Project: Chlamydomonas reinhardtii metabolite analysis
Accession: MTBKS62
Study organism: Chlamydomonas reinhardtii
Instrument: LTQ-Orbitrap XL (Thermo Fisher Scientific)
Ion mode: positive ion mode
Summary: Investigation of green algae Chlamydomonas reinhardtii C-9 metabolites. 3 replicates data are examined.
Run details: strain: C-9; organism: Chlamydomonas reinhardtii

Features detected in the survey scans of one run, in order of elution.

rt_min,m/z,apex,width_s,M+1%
4.11,460.8847,6.1e4,78,-
4.11,810.3605,5.3e4,20,-
4.11,680.3202,3.5e4,20,-
4.11,781.8759,3.3e4,40,-
4.11,863.3634,3.1e4,50,-
4.14,1893.0367,3.3e4,34,-
4.33,1622.3280,3.6e4,16,-
4.33,235.1853,3.6e4,59,-
4.38,810.4412,1.6e5,41,-
4.38,1123.7207,5.1e4,41,-
4.38,610.2664,3.6e4,36,-
4.42,307.9932,6.4e4,44,-
4.45,1007.4533,7.2e4,37,22
4.45,810.8289,3.7e4,9,-
4.49,398.0198,4.1e4,57,-
4.49,1121.1736,3.7e4,7,-
4.53,609.2454,3.7e4,18,-
4.57,810.9424,1.5e5,49,-
4.57,1123.6224,5.9e4,67,50
4.57,309.9892,5.1e4,138,-
4.57,1124.7306,3.7e4,57,-
4.57,609.3285,3.4e4,44,-
4.61,574.3367,3.9e4,79,-
4.65,310.0065,7.3e4,28,-
4.65,1123.7420,4.2e4,60,-
4.68,541.6151,1.5e5,9,-
4.68,503.9053,7.8e4,100,-
4.68,415.9496,7.5e4,48,-
4.68,810.4673,7.2e4,44,-
4.68,412.2045,7.1e4,9,-
4.68,1911.6055,6.9e4,9,-
4.68,1912.1053,6.7e4,9,-
4.68,494.5738,6.4e4,23,59
4.68,535.6049,6.2e4,12,-
4.68,839.9284,6.1e4,18,-
4.68,424.6841,6.0e4,48,-
4.68,1620.4913,6.0e4,30,46
4.68,810.3452,5.6e4,47,-
4.68,533.2648,5.2e4,32,-
4.68,308.0097,5.0e4,42,-
4.68,810.3558,4.5e4,30,-
4.68,863.8644,4.1e4,16,-
4.68,457.2135,4.0e4,26,-
4.68,886.8864,3.8e4,82,-
4.68,810.5036,3.6e4,30,109
4.68,498.2478,3.6e4,28,-
4.68,847.8779,3.5e4,12,-
4.68,811.0462,3.3e4,25,-
4.68,889.3632,3.3e4,12,-
4.68,810.3206,3.3e4,46,-
4.68,498.9135,3.2e4,118,-
4.80,308.0085,5.3e4,134,-
4.80,309.9913,4.1e4,18,-
4.80,565.9100,3.5e4,14,-
4.87,567.5871,4.1e4,48,-
4.87,867.9372,3.2e4,70,-
4.95,801.9027,4.5e4,15,-
4.95,920.1575,3.8e4,111,-
4.95,609.2471,3.4e4,31,-
5.03,985.4718,2.1e5,11,-
5.03,811.4459,2.0e5,11,-
5.03,810.4742,2.0e5,14,-
5.03,198.7980,2.0e5,15,-
5.03,867.4399,2.0e5,14,-
5.03,820.1523,1.9e5,8,-
5.03,1621.1614,1.8e5,14,-
5.03,891.4410,1.8e5,13,-
5.03,810.8464,1.7e5,14,-
5.03,878.4406,1.7e5,16,102
5.03,847.3742,1.6e5,11,-
5.03,809.4069,1.6e5,14,99
5.12,368.1273,5.9e4,14,-
5.17,282.0212,1.4e5,11,-
5.17,1148.7604,1.3e5,11,-
5.17,184.1120,1.2e5,130,-
5.17,199.1805,1.2e5,11,-
5.17,232.1695,6.2e4,11,-
5.17,272.1912,4.4e4,14,-
5.22,1065.6359,1.7e5,21,67
5.22,266.2324,8.3e4,11,-
5.27,471.2955,2.1e5,9,-
5.27,508.3478,1.6e5,14,-
5.27,1366.8622,1.5e5,14,-
5.30,520.3601,2.1e5,16,-
5.30,198.8008,2.0e5,9,-
5.30,742.5377,1.7e5,9,-
5.30,1598.0531,1.3e5,8,-
5.30,751.5357,1.1e5,8,-
5.33,583.4355,1.7e5,11,-
5.33,838.5528,1.2e5,10,-
5.33,1312.8183,6.8e4,13,129
5.36,919.4740,1.7e5,8,-
5.36,720.4297,1.5e5,11,-
5.36,615.4039,1.1e5,99,54
5.36,335.2579,1.0e5,13,-
5.40,452.2771,2.0e5,8,-
5.40,1048.5517,1.8e5,8,67
5.40,617.4199,1.6e5,9,39
5.40,175.1311,1.2e5,32,-
5.40,846.4116,1.2e5,6,-
5.40,874.4439,6.8e4,12,-
5.40,1050.2971,5.2e4,6,-
5.43,1120.7291,1.5e5,110,-
5.43,642.2561,1.5e5,9,-
5.43,240.1804,1.2e5,7,-
5.43,195.1227,1.0e5,7,-
5.43,217.1045,8.5e4,7,-
5.43,876.4287,6.8e4,10,-
5.43,1124.5911,5.3e4,10,-
5.43,1365.8544,4.0e4,12,-
5.47,819.1992,1.5e5,12,44
5.47,356.6434,1.3e5,12,-
5.47,547.9352,1.2e5,75,-
5.47,167.0128,1.2e5,73,-
5.47,538.2985,1.0e5,12,-
5.47,228.2685,9.8e4,10,-
5.47,1134.6234,7.7e4,15,-
5.47,1360.7594,7.1e4,80,-
5.47,336.1664,6.1e4,10,-
5.47,417.6672,5.8e4,15,-
5.47,182.9851,5.3e4,56,-
5.47,1066.6394,4.2e4,54,-
5.47,810.3766,3.7e4,34,62
5.51,214.2529,1.4e5,13,-
5.51,230.2478,5.8e4,13,-
5.51,411.7046,5.5e4,17,-
5.51,587.3036,4.1e4,27,-
5.51,658.2508,3.1e4,14,-
5.56,895.4241,1.3e5,19,63
5.56,810.4396,4.5e4,19,74
5.56,758.2217,4.3e4,52,-
5.56,684.2028,3.8e4,28,45
5.56,810.3688,3.6e4,20,-
5.61,415.4483,1.8e5,67,-
5.61,570.3249,1.6e5,80,71
5.61,548.2694,1.3e5,65,-
5.61,294.2638,1.3e5,42,20
5.61,415.6991,8.8e4,65,-
5.61,629.2245,8.6e4,20,37
5.61,264.2321,6.8e4,11,-
5.61,548.6032,6.1e4,71,73
5.61,831.3922,4.8e4,11,-
5.65,590.3300,2.1e5,14,25
5.65,426.6727,1.7e5,17,42
5.65,551.8532,1.2e5,63,-
5.65,1096.5634,1.1e5,17,152
5.65,232.1696,9.9e4,272,-
5.65,1361.7626,9.2e4,90,-
5.65,843.4539,8.5e4,36,58
5.65,790.2579,8.0e4,23,54
5.65,151.0352,7.0e4,73,-
5.65,562.8376,6.9e4,65,-
5.65,173.1284,6.7e4,11,-
5.65,319.1975,5.9e4,9,-
5.65,296.1216,4.7e4,11,-
5.65,832.3961,4.3e4,17,57
5.65,1709.9700,4.0e4,54,-
5.65,252.2169,3.9e4,39,-
5.65,1181.5772,3.7e4,14,-
5.65,535.6049,3.7e4,46,-
5.65,875.4472,3.6e4,37,-
5.65,980.2782,3.4e4,83,93
5.65,609.3020,3.4e4,41,-
5.70,235.1758,1.1e5,71,-
5.70,395.6321,7.6e4,23,60
5.70,381.6255,5.5e4,12,-
5.70,433.6805,4.5e4,17,68
5.70,1226.8193,4.1e4,26,-
5.70,235.1688,4.0e4,52,-
5.70,376.0289,3.6e4,46,-
5.75,282.0212,1.0e5,93,-
5.75,245.2030,9.8e4,29,-
5.75,607.2648,9.3e4,56,-
5.75,176.0376,8.8e4,26,-
5.75,266.2325,7.5e4,56,-
5.75,162.0761,6.6e4,15,-
5.75,906.2596,4.4e4,65,-
5.75,1123.7377,3.5e4,104,-
5.80,1253.5311,1.0e5,26,89
5.80,288.2896,8.5e4,15,-
5.80,411.4538,8.0e4,52,-
5.80,200.1452,6.1e4,15,-
5.80,204.1052,5.8e4,15,-
5.80,206.1023,5.6e4,17,-
5.80,675.2300,5.2e4,15,-
5.80,1132.7383,3.9e4,56,-
5.80,304.2845,3.9e4,17,-
5.85,415.1975,2.0e5,69,-
5.85,355.1580,1.6e5,14,24
5.85,427.6806,1.1e5,17,44
5.85,171.0998,5.7e4,123,-
5.85,430.2434,5.7e4,17,-
5.85,229.1410,5.1e4,42,-
5.85,320.1273,5.1e4,12,-
5.85,874.9459,4.4e4,36,-
5.85,158.0811,4.4e4,14,-
5.85,628.2404,4.4e4,17,-
5.85,608.2949,4.3e4,61,-
5.85,911.4197,4.2e4,12,62
5.85,410.6595,3.7e4,17,-
5.90,339.1831,2.1e5,17,33
5.90,1331.7550,2.0e5,12,68
5.90,518.2875,1.6e5,17,21
5.90,541.6150,1.5e5,72,-
5.90,1263.6638,1.4e5,17,65
5.90,259.0924,1.3e5,14,-
5.90,700.4477,8.8e4,17,34
5.90,693.3458,7.9e4,14,39
5.90,674.3633,6.8e4,12,-
5.90,1004.4998,4.9e4,14,-
5.90,725.4433,4.4e4,14,-
5.90,176.0918,4.1e4,20,-
5.90,739.3423,4.0e4,15,-
5.90,563.3397,3.2e4,43,-
5.94,694.4008,1.4e5,21,33
5.94,553.9298,9.7e4,90,-
5.94,159.1128,8.6e4,42,-
5.94,699.3560,8.4e4,17,37
5.94,647.2350,7.6e4,17,44
5.94,1324.7842,6.6e4,12,-
5.94,543.8082,5.0e4,17,59
5.94,659.3638,4.5e4,15,-
5.94,535.2701,4.5e4,37,-
5.94,381.1201,3.6e4,38,-
5.94,1148.5975,3.3e4,17,128
5.94,698.4321,3.2e4,17,-
5.99,635.3636,2.1e5,15,28
5.99,762.2625,1.4e5,18,36
5.99,358.6554,1.4e5,12,-
5.99,411.2031,1.2e5,48,-
5.99,491.3214,1.2e5,12,-
5.99,473.3107,1.1e5,15,-
5.99,1136.5978,9.3e4,18,103
5.99,282.2215,6.5e4,262,-
5.99,593.2758,6.4e4,59,-
5.99,346.1640,6.3e4,15,-
5.99,633.4149,6.1e4,48,55
5.99,301.2849,5.5e4,15,-
5.99,541.9478,4.9e4,42,-
5.99,752.2809,4.2e4,15,-
5.99,907.2598,4.1e4,57,-
5.99,338.1752,3.6e4,12,-
5.99,833.2405,3.4e4,41,-
5.99,236.0276,3.3e4,18,-
6.04,349.3212,1.4e5,15,19
6.04,586.9693,9.1e4,56,-
6.04,186.1124,8.9e4,15,-
6.04,814.9877,7.1e4,15,-
6.04,816.9847,6.6e4,12,-
6.04,228.2321,4.8e4,15,-
6.04,810.8784,4.1e4,78,-
6.04,1123.6173,4.0e4,86,-
6.04,554.2632,3.7e4,49,-
6.09,191.9780,1.9e5,21,-
6.09,583.4145,1.3e5,18,42
6.09,150.9514,1.0e5,18,-
6.09,435.2892,6.0e4,18,-
6.09,450.3212,4.9e4,15,-
6.09,810.4478,4.9e4,49,56
6.09,480.9837,4.9e4,15,-
6.09,478.9864,4.0e4,12,-
6.09,302.1419,3.8e4,12,-
6.09,360.3106,3.3e4,18,-
6.09,818.9817,3.3e4,12,-
6.14,633.3479,8.7e4,15,49
6.14,198.0247,8.2e4,15,-
6.14,179.9509,7.0e4,18,-
6.14,178.9926,6.8e4,21,-
6.14,471.2952,6.8e4,15,-
6.14,271.2742,5.7e4,12,-
6.14,236.9692,5.6e4,15,-
6.14,616.1767,5.0e4,18,-
6.14,489.3059,4.6e4,12,-
6.14,832.2403,4.3e4,57,-
6.14,418.3526,3.8e4,9,-
6.14,560.9168,3.2e4,12,-
6.19,621.2706,1.4e5,15,44
6.19,436.3055,1.4e5,15,29
6.19,235.1871,6.2e4,26,-
6.19,1135.5899,5.1e4,12,105
6.19,172.9757,4.6e4,18,-
6.19,534.9360,4.5e4,60,-
6.19,810.2117,3.8e4,20,-
6.19,1232.3217,3.7e4,45,-
6.19,795.3346,3.2e4,15,-
6.19,888.4107,3.1e4,12,79
6.19,345.1561,3.1e4,12,-
6.24,666.3696,1.7e5,20,35
6.24,342.2637,1.5e5,15,-
6.24,912.3595,7.7e4,17,55
6.24,435.1669,5.7e4,41,32
6.29,671.3248,1.1e5,20,29
6.29,649.3427,9.5e4,17,35
6.29,594.2784,4.5e4,23,-
6.34,236.1128,9.2e4,17,-
6.34,319.2742,8.8e4,17,-
6.34,631.3323,4.9e4,17,-
6.39,227.1026,9.3e4,14,-
6.39,669.3091,7.0e4,14,31
6.39,647.3271,5.3e4,14,-
6.39,419.6648,4.4e4,34,58
6.39,629.3168,3.8e4,14,-
6.39,376.0255,3.6e4,91,-
6.39,818.9139,3.5e4,28,53
6.39,190.0896,3.4e4,23,-
6.39,950.3368,3.4e4,17,45
6.39,609.3029,3.4e4,60,-
6.43,544.8161,1.4e5,13,71
6.43,664.3539,9.8e4,16,37
6.43,217.0567,9.4e4,13,-
6.43,420.6727,7.3e4,19,47
6.48,1619.8225,1.4e5,94,-
6.48,378.0423,1.0e5,48,-
6.48,496.2304,1.0e5,16,-
6.48,481.6636,6.9e4,16,66
6.48,1660.6030,5.4e4,13,72
6.48,810.3831,5.0e4,31,-
6.48,978.3370,4.9e4,21,-
6.48,1660.9391,4.5e4,19,-
6.48,1127.3423,4.4e4,23,-
6.48,412.2303,4.4e4,13,-
6.48,1660.2695,3.7e4,26,120
6.52,1689.5076,1.9e5,26,41
6.52,165.0481,1.9e5,10,-
6.52,1126.0056,5.9e4,29,175
6.52,1693.4882,4.8e4,23,-
6.56,1132.9788,4.9e4,18,157
6.61,259.2015,1.6e5,15,-
6.61,1127.6566,1.4e5,29,178
6.61,416.2276,9.1e4,13,-
6.61,1362.2634,6.9e4,88,-
6.61,150.5357,6.6e4,23,-
6.61,293.1858,5.9e4,10,-
6.61,497.6608,5.0e4,15,-
6.61,1092.8783,3.5e4,34,-
6.61,840.3884,3.4e4,57,-
6.65,164.0995,1.9e5,21,-
6.65,890.4985,9.5e4,46,58
6.65,204.1243,7.6e4,13,-
6.65,395.1509,7.1e4,20,-
6.65,1127.0080,6.6e4,26,-
6.65,334.1655,5.7e4,15,-
6.65,1123.6323,4.9e4,107,-
6.65,318.3001,4.6e4,15,-
6.69,335.1619,2.1e5,18,-
6.69,1702.5190,2.0e5,10,137
6.69,164.0864,1.7e5,26,-
6.69,1690.9798,1.7e5,23,166
6.69,164.1023,1.4e5,15,-
6.69,164.1041,1.2e5,15,-
6.69,1688.5045,1.1e5,26,-
6.69,378.0452,9.5e4,32,-
6.69,164.0782,9.0e4,18,-
6.69,164.1083,9.0e4,18,-
6.69,164.0743,8.7e4,10,-
6.69,164.0755,7.4e4,18,-
6.69,232.0666,7.4e4,28,-
6.69,376.0296,6.6e4,23,-
6.69,176.0752,6.3e4,15,-
6.69,380.2197,5.7e4,23,-
6.69,1134.9840,5.5e4,7,135
6.69,309.0037,5.4e4,43,-
6.69,164.0638,5.1e4,15,-
6.69,164.0669,4.9e4,15,-
6.69,260.9823,4.9e4,23,-
6.69,1121.7306,4.3e4,18,-
6.69,602.2965,4.2e4,15,102
6.69,385.1220,4.1e4,15,-
6.69,164.3052,3.8e4,15,-
6.69,1143.0101,3.8e4,10,124
6.69,307.9877,3.8e4,26,-
6.69,378.0230,3.6e4,52,-
6.69,609.2621,3.6e4,55,-
6.69,288.2533,3.5e4,15,-
6.69,1225.8159,3.3e4,68,-
6.73,942.3339,2.0e5,26,40
6.73,482.6716,1.9e5,13,56
6.73,401.0996,1.8e5,15,-
6.73,1148.7604,1.7e5,79,-
6.73,248.0441,1.5e5,26,-
6.73,411.1284,1.3e5,18,-
6.73,1361.2610,1.3e5,85,-
6.73,357.1438,1.1e5,15,-
6.73,284.0183,1.1e5,90,-
6.73,235.1761,1.1e5,20,-
6.73,850.3850,1.0e5,26,35
6.73,1080.5516,1.0e5,52,106
6.73,349.1456,9.8e4,15,-
6.73,305.1892,9.0e4,13,-
6.73,1110.6657,7.9e4,99,-
6.73,847.3766,7.9e4,85,73
6.73,383.0323,6.5e4,15,-
6.73,403.0966,6.4e4,13,-
6.73,311.0008,6.1e4,31,-
6.73,175.5780,6.1e4,15,-
6.73,845.9333,5.8e4,40,-
6.73,667.2392,5.7e4,73,-
6.73,253.9876,5.7e4,20,-
6.73,1621.8272,5.6e4,94,41
6.73,376.0275,5.2e4,28,-
